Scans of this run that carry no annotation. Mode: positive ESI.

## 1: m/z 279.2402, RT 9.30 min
idx,mass/charge,Height
1,149.1172,100.0
2,179.0544,4.0
3,201.0785,10.1
4,205.1433,52.1
5,219.1274,71.6
6,261.2582,12.2
7,263.1795,3.4

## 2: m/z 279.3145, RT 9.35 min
idx,mass/charge,Height
1,149.1460,96.1
2,165.1483,3.7
3,173.0858,3.4
4,187.1570,7.4
5,201.1416,17.2
6,205.1384,49.4
7,219.1239,100.0
8,243.1053,4.3
9,261.2421,6.2
10,264.0547,7.6

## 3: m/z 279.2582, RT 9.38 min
idx,mass/charge,Height
1,149.1283,100.0
2,201.1222,10.4
3,205.1326,63.3
4,219.1487,81.2
5,223.1989,5.7
6,243.2107,4.3
7,261.2590,4.6

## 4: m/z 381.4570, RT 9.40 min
idx,mass/charge,Height
1,128.0546,5.4
2,133.1510,5.0
3,135.1301,6.4
4,157.2056,5.4
5,163.1945,6.3
6,166.1338,5.7
7,169.1595,21.1
8,171.0800,12.5
9,173.2107,9.1
10,175.2209,16.1
11,179.2050,8.9
12,181.1491,25.6
13,183.2038,7.0
14,185.2028,8.0
15,187.1625,11.5
16,197.1421,34.8
17,199.1759,27.6
18,201.1086,18.2
19,203.2150,7.4
20,205.1734,14.0
21,215.2121,72.6
22,217.1631,9.8
23,219.0977,4.8
24,225.1331,50.6
25,231.2108,5.4
26,233.2071,18.9
27,239.2230,9.5
28,243.1746,100.0
29,247.2436,11.0
30,257.2665,5.6
31,261.1914,94.2
32,275.1768,32.9
33,279.1158,15.9
34,292.1172,4.8
35,325.3063,5.5
36,349.2683,5.1

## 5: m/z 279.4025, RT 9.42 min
idx,mass/charge,Height
1,149.1522,100.0
2,191.0855,4.3
3,201.0981,10.2
4,205.1286,48.0
5,219.1133,94.1
6,243.0283,3.1
7,261.1593,5.9

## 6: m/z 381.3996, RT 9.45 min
idx,mass/charge,Height
1,147.1943,7.4
2,155.1580,4.2
3,161.1883,5.8
4,163.1848,4.5
5,166.1482,3.9
6,169.1292,24.6
7,171.2141,4.4
8,173.1273,5.4
9,179.1820,7.7
10,181.1654,28.4
11,184.1972,3.8
12,187.1418,13.9
13,197.1956,36.6
14,199.1300,25.4
15,201.1862,15.0
16,205.1910,6.5
17,215.1791,56.3
18,217.1640,7.1
19,219.0232,3.1
20,225.1447,26.4
21,232.9349,4.0
22,233.2377,12.2
23,235.2159,3.6
24,243.1496,100.0
25,247.2373,5.3
26,261.1675,76.9
27,275.1785,24.7
28,279.2540,13.5
29,293.1835,17.3
30,346.1796,3.5
31,363.1876,9.5
32,363.3962,5.9

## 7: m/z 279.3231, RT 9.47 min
idx,mass/charge,Height
1,149.0867,100.0
2,167.1619,5.2
3,201.1425,11.9
4,205.1418,60.3
5,219.1084,66.4

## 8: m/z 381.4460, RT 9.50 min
idx,mass/charge,Height
1,157.1955,8.5
2,161.1377,5.1
3,163.1263,3.9
4,165.0854,4.8
5,169.1358,4.9
6,171.1993,8.9
7,175.0572,3.1
8,179.1710,21.8
9,181.1604,22.2
10,183.2081,9.1
11,187.1920,10.3
12,191.1861,3.5
13,193.1292,3.6
14,197.1977,33.3
15,199.1758,19.1
16,201.1037,20.6
17,205.1841,8.4
18,215.1786,60.7
19,217.2166,6.1
20,221.1857,5.0
21,225.1837,40.7
22,233.2034,5.1
23,243.1881,100.0
24,247.2513,8.9
25,257.1466,9.8
26,261.1793,93.8
27,275.1855,22.5
28,279.2239,13.7
29,284.2734,5.2
30,293.1996,20.8
31,311.2214,4.6
32,323.3670,3.3
33,363.2497,7.1

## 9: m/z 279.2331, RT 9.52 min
idx,mass/charge,Height
1,149.1092,89.2
2,171.9919,4.2
3,173.1344,7.9
4,201.0710,25.1
5,201.2281,5.4
6,205.1096,53.8
7,219.1366,100.0
8,223.2419,7.5

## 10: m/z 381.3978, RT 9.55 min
idx,mass/charge,Height
1,129.1524,7.2
2,137.0252,7.8
3,147.1936,8.3
4,161.1843,4.2
5,163.1808,4.1
6,166.0231,3.4
7,169.1863,23.9
8,171.1732,24.1
9,175.1071,3.5
10,179.1897,15.1
11,181.1732,36.2
12,184.0720,4.3
13,187.2117,8.8
14,189.2075,5.0
15,191.2195,12.9
16,193.2422,3.4
17,197.1630,40.4
18,199.2203,19.5
19,200.1226,8.6
20,201.1741,11.7
21,215.1636,76.2
22,217.1920,4.8
23,220.9296,3.7
24,221.1966,14.6
25,225.1558,42.2
26,229.0888,7.3
27,233.1932,15.7
28,243.1258,100.0
29,247.2324,18.0
30,257.2730,3.8
31,261.1940,83.2
32,275.2064,25.2
33,279.2028,14.3
34,283.2109,3.3
35,293.1490,6.7
36,363.0943,5.3

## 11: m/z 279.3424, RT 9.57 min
idx,mass/charge,Height
1,149.1100,100.0
2,201.0672,11.3
3,205.1526,46.7
4,215.1505,6.0
5,219.1158,98.0
6,222.8692,3.9
7,223.2010,5.6
8,261.2108,3.2

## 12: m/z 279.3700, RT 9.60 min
idx,mass/charge,Height
1,149.1211,100.0
2,191.1129,5.4
3,201.1220,9.4
4,205.1643,46.9
5,219.1331,98.3
6,220.2419,5.2
7,223.1507,3.4
8,261.2697,4.0

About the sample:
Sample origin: Chlosyne lacinia
Run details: extract: methanol:water 7:3; material: pupae; method: positive mode, ion trap
Study: C.lacinia e T. diversifolia
